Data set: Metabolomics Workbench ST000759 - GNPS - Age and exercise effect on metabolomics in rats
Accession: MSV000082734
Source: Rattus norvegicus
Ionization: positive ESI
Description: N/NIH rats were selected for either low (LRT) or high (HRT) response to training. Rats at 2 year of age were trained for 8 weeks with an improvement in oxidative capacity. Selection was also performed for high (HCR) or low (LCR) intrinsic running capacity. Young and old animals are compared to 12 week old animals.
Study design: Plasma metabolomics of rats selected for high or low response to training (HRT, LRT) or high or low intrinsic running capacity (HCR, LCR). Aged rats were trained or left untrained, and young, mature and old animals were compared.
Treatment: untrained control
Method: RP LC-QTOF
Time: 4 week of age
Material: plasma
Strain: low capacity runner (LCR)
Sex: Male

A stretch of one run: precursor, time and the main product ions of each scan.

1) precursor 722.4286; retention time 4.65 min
60.083	12
100.113	12
101.113	8
102.129	426
509.184	20
565.249	16
621.309	300
623.317	8
720.128	8
722.427	999

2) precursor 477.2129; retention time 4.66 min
57.074	20
147.119	20
159.081	34
187.114	19
193.042	27
213.163	40
215.143	94
223.052	167
241.062	26
243.175	43
271.207	148
277.139	17
279.115	250
297.125	19
305.034	141
335.178	473
361.096	367
417.160	999

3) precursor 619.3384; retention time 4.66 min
184.070	290
363.162	408
431.132	999
559.358	379
602.365	131

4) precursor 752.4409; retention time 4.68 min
86.097	14
115.087	10
132.075	12
132.116	19
132.139	695
184.073	25
185.079	7
621.310	8
750.054	7
752.441	999

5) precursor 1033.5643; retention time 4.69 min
413.265	432
643.291	870
1033.570	999

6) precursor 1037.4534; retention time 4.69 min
271.205	21
279.114	42
335.176	49
399.245	69
400.250	83
415.279	21
416.370	21
417.161	230
509.166	48
509.179	19
565.248	137
621.276	32
621.312	999
643.292	100
644.292	74
735.274	35
1031.984	25
1037.460	801

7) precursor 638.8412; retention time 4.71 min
205.041	17
215.143	39
223.052	143
241.062	19
243.174	18
271.206	100
279.114	134
297.124	21
335.177	147
397.060	49
433.154	28
453.122	223
509.184	689
510.187	34
565.246	472
566.251	30
621.307	999
622.316	169

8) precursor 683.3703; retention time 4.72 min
223.051	15
272.208	15
279.114	15
280.118	15
335.177	20
336.181	26
337.182	19
454.125	31
455.125	31
509.184	32
510.187	113
511.190	178
566.248	79
567.253	183
621.310	47
622.313	212
623.315	999
683.376	21

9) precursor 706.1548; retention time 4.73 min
86.096	191
223.062	136
225.057	101
282.059	73
283.047	106
357.062	146
371.101	134
372.095	136
373.098	164
373.111	78
431.090	119
432.079	77
449.116	108
621.311	323
644.276	98
645.283	214
646.301	999
671.182	96

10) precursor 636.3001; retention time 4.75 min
265.102	54
268.124	22
281.081	19
297.115	35
337.155	197
429.360	69
430.379	28
433.144	42
453.137	28
509.154	45
509.185	315
509.205	50
565.215	48
565.259	281
619.289	999
621.305	892
621.332	53
636.309	73

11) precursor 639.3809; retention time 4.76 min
215.143	19
223.052	50
224.056	31
271.207	39
272.210	48
279.115	56
280.118	48
335.178	65
336.181	81
398.064	18
453.123	65
454.126	92
509.185	151
510.188	250
565.248	81
566.250	326
621.310	51
622.312	999

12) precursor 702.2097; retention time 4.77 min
184.073	131
207.033	31
223.064	96
267.000	77
281.051	116
297.082	74
341.016	203
355.071	413
371.101	376
429.090	318
445.119	280
519.140	37
643.291	138
644.294	424
651.150	21
667.173	97
685.179	16
702.212	999

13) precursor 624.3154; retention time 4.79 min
223.052	14
224.055	15
225.058	12
272.211	15
280.119	11
281.119	11
336.183	13
337.184	18
338.187	10
454.132	10
455.131	24
456.130	33
510.188	23
511.192	91
512.194	126
567.253	39
568.258	133
624.320	999

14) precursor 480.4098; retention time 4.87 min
88.114	433
89.116	138
125.058	49
127.039	33
137.060	32
167.069	89
179.068	32
263.203	30
319.339	34
337.350	85
385.343	70
399.359	49
402.341	24
403.359	206
417.373	50
427.357	60
445.367	499
463.379	999

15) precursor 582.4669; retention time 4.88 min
69.035	51
88.114	365
129.054	102
135.080	24
147.063	40
395.310	58
413.327	844
418.270	30
431.339	577
459.336	23
524.369	25
547.375	100
547.400	152
547.491	74
564.449	35
565.243	211
565.411	987
582.469	999

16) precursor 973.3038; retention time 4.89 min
133.086	25
177.110	17
309.279	241
310.283	81
311.286	12
327.202	14
375.199	19
551.303	13
643.295	17
740.534	21
915.503	23
961.949	14
961.967	45
967.287	27
967.627	165
967.945	25
970.204	25
973.307	999

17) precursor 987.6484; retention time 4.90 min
133.086	26
177.110	10
221.139	9
309.279	275
310.283	56
327.198	12
371.220	10
375.198	10
507.278	9
643.296	26
975.954	32
976.296	25
976.330	15
976.665	11
981.645	14
981.976	164
982.302	47
987.651	999

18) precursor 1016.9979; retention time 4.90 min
133.087	24
177.113	12
265.257	9
309.280	240
310.285	42
371.231	22
415.251	32
507.285	20
639.337	10
696.531	14
740.544	9
784.576	13
828.612	9
1005.990	34
1010.984	24
1011.325	177
1011.661	75
1017.000	999

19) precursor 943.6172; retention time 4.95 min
89.063	11
133.085	39
177.111	13
309.279	303
310.280	49
327.195	12
371.223	13
419.228	14
464.376	13
507.290	15
565.440	12
881.416	28
926.604	17
932.276	35
937.618	42
937.947	176
938.288	87
943.624	999

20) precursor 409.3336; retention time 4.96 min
71.087	63
149.023	897
150.026	440
151.075	56
163.075	48
165.086	41
167.033	168
168.036	62
177.089	42
191.107	45
237.148	38
262.146	51
279.157	70
279.187	43
280.162	62
307.217	55
392.287	999
409.330	484

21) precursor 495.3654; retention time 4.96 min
102.128	64
125.062	48
153.052	92
223.132	29
301.140	34
321.242	23
323.215	17
375.324	19
381.338	13
389.341	38
391.349	26
413.265	999
419.346	477
419.371	26
435.338	41
435.361	34
435.374	34
495.363	547

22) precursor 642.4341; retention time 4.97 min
105.071	128
119.084	28
385.295	72
501.315	47
505.344	88
505.378	22
607.378	15
607.418	34
624.323	15
625.300	15
625.336	45
625.407	999
625.473	17
642.435	681

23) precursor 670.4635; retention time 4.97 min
88.113	54
109.100	45
119.083	229
135.081	50
239.234	155
280.178	96
367.287	137
385.294	679
501.357	192
501.379	32
519.327	49
519.372	656
519.399	33
625.405	69
625.425	304
653.417	329
653.452	727
653.485	999

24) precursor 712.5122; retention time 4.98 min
59.059	8
87.047	16
88.113	111
177.109	13
309.280	98
310.276	13
413.258	5
708.217	20
712.507	999

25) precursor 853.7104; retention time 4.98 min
117.091	25
175.131	73
233.172	71
291.214	48
349.258	34
407.299	23
541.394	999
576.503	42
836.677	359
853.709	892

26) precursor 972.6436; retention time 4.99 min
133.086	34
177.114	43
239.145	21
287.146	20
309.279	363
310.276	33
344.231	20
371.228	29
415.254	29
419.226	27
459.281	27
784.583	29
961.292	38
961.607	36
966.960	197
967.289	110
967.330	59
972.642	999

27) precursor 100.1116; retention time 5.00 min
53.042	58
55.057	999
55.081	24
58.069	40
83.087	764
100.114	922

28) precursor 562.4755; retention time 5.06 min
88.113	299
100.112	393
516.460	114
562.484	999

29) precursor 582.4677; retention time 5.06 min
88.112	999
184.073	162
219.173	509
413.263	426
547.489	210
547.515	70
565.406	285

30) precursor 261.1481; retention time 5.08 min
54.991	50
82.998	340
86.098	126
88.113	255
98.976	999
98.983	405
99.981	272
99.988	204
140.001	964
140.962	161
141.036	916
158.990	257
160.036	688
201.115	289

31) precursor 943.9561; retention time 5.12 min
133.090	25
177.111	45
309.278	351
310.281	66
353.305	22
441.360	21
463.261	36
505.259	15
547.414	16
609.451	17
723.513	18
932.613	75
932.946	31
937.947	69
938.256	65
938.282	185
938.613	70
943.956	999

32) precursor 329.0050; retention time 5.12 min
80.972	10
89.119	22
98.985	999
174.994	560
176.990	267
213.132	67
250.999	146
251.011	55
253.000	234
311.162	61
312.162	61

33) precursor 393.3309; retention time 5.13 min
71.089	40
72.091	19
113.133	30
114.135	30
115.141	10
121.027	14
122.028	20
149.023	638
150.026	678
151.028	379
167.035	77
168.038	88
169.042	54
263.153	15
280.164	49
281.163	83
348.325	15
393.332	999

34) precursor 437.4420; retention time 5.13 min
71.089	33
88.113	515
113.137	35
149.024	764
150.026	329
167.035	126
168.039	68
256.964	74
262.149	31
279.158	85
280.155	116
336.181	36
350.347	200
391.277	134
392.289	999
402.329	29
420.317	50
420.342	30

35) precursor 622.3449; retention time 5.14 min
119.087	55
225.070	68
272.199	43
279.110	43
335.176	55
336.180	40
381.070	84
437.114	63
437.133	161
454.124	86
493.190	492
510.186	238
539.249	90
549.261	230
565.251	51
566.250	196
605.316	999
605.420	188

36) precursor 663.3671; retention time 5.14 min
59.062	81
60.083	12
478.053	17
576.433	18
607.396	9
663.371	999

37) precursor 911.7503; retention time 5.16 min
59.052	11
117.091	26
175.133	53
233.176	51
291.217	40
349.259	27
407.303	24
581.417	11
599.435	830
894.726	340
911.746	999

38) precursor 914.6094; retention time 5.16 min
104.110	13
133.086	15
265.247	27
309.268	65
309.285	174
310.282	63
442.365	18
600.407	62
602.444	21
637.519	106
697.529	22
854.374	25
883.356	37
897.715	132
908.588	38
908.944	183
909.277	25
914.610	999

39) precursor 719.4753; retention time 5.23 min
99.093	53
163.115	20
184.072	590
184.092	23
219.174	624
282.276	19
283.275	22
283.283	35
310.300	18
329.161	52
339.289	78
340.300	43
368.318	20
484.289	23
496.276	60
684.440	27
702.440	658
719.470	999

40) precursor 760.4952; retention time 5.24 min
59.062	11
184.072	492
185.075	57
413.269	33
540.498	14
565.388	23
575.497	41
614.490	12
619.479	28
700.479	20
701.543	21
701.561	69
702.562	999
723.533	33
724.566	13
739.518	21
743.531	17
760.494	266

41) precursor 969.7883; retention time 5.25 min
117.091	25
175.133	57
233.176	45
291.216	32
349.259	28
407.301	22
465.343	14
657.478	911
952.766	257
969.793	999

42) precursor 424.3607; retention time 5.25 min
59.064	87
88.114	80
89.062	78
102.132	18
133.086	268
149.024	44
151.095	37
177.113	60
195.118	50
239.150	968
325.286	43
325.344	43
337.186	22
337.231	50
364.142	46
407.330	200
407.350	95
424.361	999

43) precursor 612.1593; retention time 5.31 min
207.033	120
223.063	281
265.017	24
266.996	118
281.051	999
297.081	515
299.058	65
299.076	17
355.070	878
357.075	23
371.096	80
373.064	19
373.082	92
415.024	35
457.000	26
595.132	253
595.358	18
612.163	987

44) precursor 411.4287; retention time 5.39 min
59.063	146
60.066	96
88.112	504
99.118	31
109.095	32
149.025	38
151.029	265
152.027	57
291.048	79
324.330	139
327.078	84
327.283	251
328.159	84
352.360	474
393.337	184
394.287	184
394.344	61
411.424	999

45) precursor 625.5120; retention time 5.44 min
95.087	8
121.102	14
184.078	18
235.099	20
335.192	32
339.281	8
341.301	75
413.262	111
565.265	10
625.516	999

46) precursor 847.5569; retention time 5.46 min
133.085	28
219.172	85
334.170	35
552.333	119
552.352	117
574.267	37
606.284	29
612.365	29
718.389	39
760.558	40
762.502	51
770.511	229
774.469	24
785.469	43
787.521	52
812.501	41
830.534	145
847.552	999

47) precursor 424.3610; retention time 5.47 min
88.114	44
89.060	230
102.091	26
133.087	198
149.020	74
151.090	24
162.949	86
195.119	45
221.135	38
239.148	898
250.251	41
355.250	66
364.192	37
364.257	294
364.283	37
407.338	535
418.205	26
424.360	999

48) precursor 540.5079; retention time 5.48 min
59.063	165
88.112	58
133.084	24
165.088	16
313.295	22
327.218	15
372.951	16
410.332	25
437.190	26
446.371	82
452.376	44
453.372	17
463.123	9
464.379	9
505.431	18
505.460	18
523.408	75
540.506	999

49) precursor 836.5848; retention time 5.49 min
165.092	100
184.074	170
429.377	175
651.554	16
717.431	36
754.533	52
776.052	45
776.538	68
777.429	58
777.515	20
777.594	20
778.538	999
818.611	15
836.593	557

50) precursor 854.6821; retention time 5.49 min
141.166	55
149.022	171
167.033	101
184.074	632
279.165	107
391.285	999
408.320	59
429.371	294
447.338	106
447.353	203
577.517	874
591.423	58
755.538	61
796.531	58
810.482	58
836.606	59
837.538	161
851.817	139

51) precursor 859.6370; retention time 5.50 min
184.069	12
301.138	26
413.265	999
469.328	199
469.362	115
718.451	13
742.459	11
758.533	11
777.519	22
801.533	26

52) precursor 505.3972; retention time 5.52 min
59.063	518
100.112	5
114.066	17
115.086	21
422.246	15
505.399	999

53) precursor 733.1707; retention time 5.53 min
133.088	54
184.073	372
185.078	115
186.076	73
265.249	47
309.280	999
335.289	74
353.308	42
507.289	70
551.292	42
689.560	106
711.514	48
712.542	89
721.828	48
727.496	299
727.830	206
730.537	109
733.173	950

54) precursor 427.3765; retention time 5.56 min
59.063	42
71.087	41
88.111	76
102.137	26
121.100	100
139.111	143
149.093	63
165.098	61
185.115	999
203.129	268
297.243	56
315.120	46
315.250	185
323.013	47
324.320	35
343.200	168
344.190	70
427.373	994

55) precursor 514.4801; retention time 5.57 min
83.085	10
88.113	670
100.113	105
119.084	16
124.082	16
328.208	90
329.185	39
329.213	13
405.331	29
413.256	22
415.209	15
415.247	15
454.373	61
497.417	127
514.483	999

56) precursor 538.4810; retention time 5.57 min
59.060	7
88.111	237
223.058	37
223.159	18
281.054	72
391.327	12
451.370	39
451.386	201
538.486	999

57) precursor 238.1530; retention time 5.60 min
84.083	303
88.115	81
98.978	77
112.052	166
113.040	100
137.033	55
137.073	92
154.097	132
155.080	188
179.083	168
193.160	76
196.111	242
196.134	88
196.151	336
221.118	93
221.146	175
221.158	222
238.154	999

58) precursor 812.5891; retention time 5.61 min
184.073	127
502.321	11
569.445	16
627.534	15
693.440	21
752.516	77
754.534	999
812.584	866

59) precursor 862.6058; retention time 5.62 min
184.074	97
730.534	16
731.541	39
777.516	31
802.532	22
804.547	999
845.477	16
845.526	16
862.596	255

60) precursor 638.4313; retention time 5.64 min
88.113	220
215.143	5
223.052	9
271.207	8
279.115	16
335.178	15
453.125	22
509.183	82
565.244	58
621.308	372
636.406	7
638.430	999

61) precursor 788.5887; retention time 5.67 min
184.073	172
605.451	12
729.447	10
730.536	999
788.586	788

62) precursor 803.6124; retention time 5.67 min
203.143	35
204.146	25
219.175	999
220.178	869
221.181	336
413.266	37
620.472	64
674.406	15
729.464	13
730.468	74
744.464	69
785.527	16
786.531	464
800.992	22

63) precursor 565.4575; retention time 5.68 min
59.063	303
177.095	108
435.278	85
489.385	999
565.459	848

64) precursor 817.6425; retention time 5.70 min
179.107	18
184.073	155
185.072	13
217.159	20
219.173	150
235.168	16
364.183	20
498.304	13
576.266	33
632.339	12
688.402	54
730.537	999
744.463	32
758.563	38
759.566	157
778.527	12
782.508	28
800.518	27

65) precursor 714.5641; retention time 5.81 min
86.096	10
124.998	11
135.116	15
184.072	448
502.487	51
502.505	24
520.503	60
542.491	151
573.488	472
666.480	226
697.456	12
703.572	999
704.558	17
704.593	23

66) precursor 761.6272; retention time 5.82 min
184.073	243
685.561	14
703.573	999

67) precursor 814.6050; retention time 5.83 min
184.073	130
631.467	65
755.459	67
756.551	999
780.547	13
781.554	11
814.597	235

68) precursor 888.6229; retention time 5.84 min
184.073	94
342.308	11
627.536	33
628.535	242
830.567	999

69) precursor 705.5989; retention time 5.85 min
125.000	23
184.073	999
185.076	334
186.078	140
687.566	48
703.331	17

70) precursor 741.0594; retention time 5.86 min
184.074	573
309.280	141
487.297	133
542.471	583
595.465	245
666.454	155
666.488	466
682.451	314
687.562	105
703.566	991
719.469	161
725.520	162
725.549	999

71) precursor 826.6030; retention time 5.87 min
184.073	167
627.534	12
643.470	10
643.526	13
767.469	11
767.511	19
768.552	999
808.584	81
826.595	693

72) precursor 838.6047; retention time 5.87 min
184.072	118
780.550	999
838.603	287

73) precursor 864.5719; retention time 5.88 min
184.073	102
806.567	999

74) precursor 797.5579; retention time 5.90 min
184.073	490
607.467	204
623.506	70
645.486	106
707.462	117
731.458	159
738.445	116
745.478	126
745.552	74
766.533	699
768.549	70
769.467	125
769.559	130
770.553	116
782.556	129
788.568	123
790.534	999
791.533	92
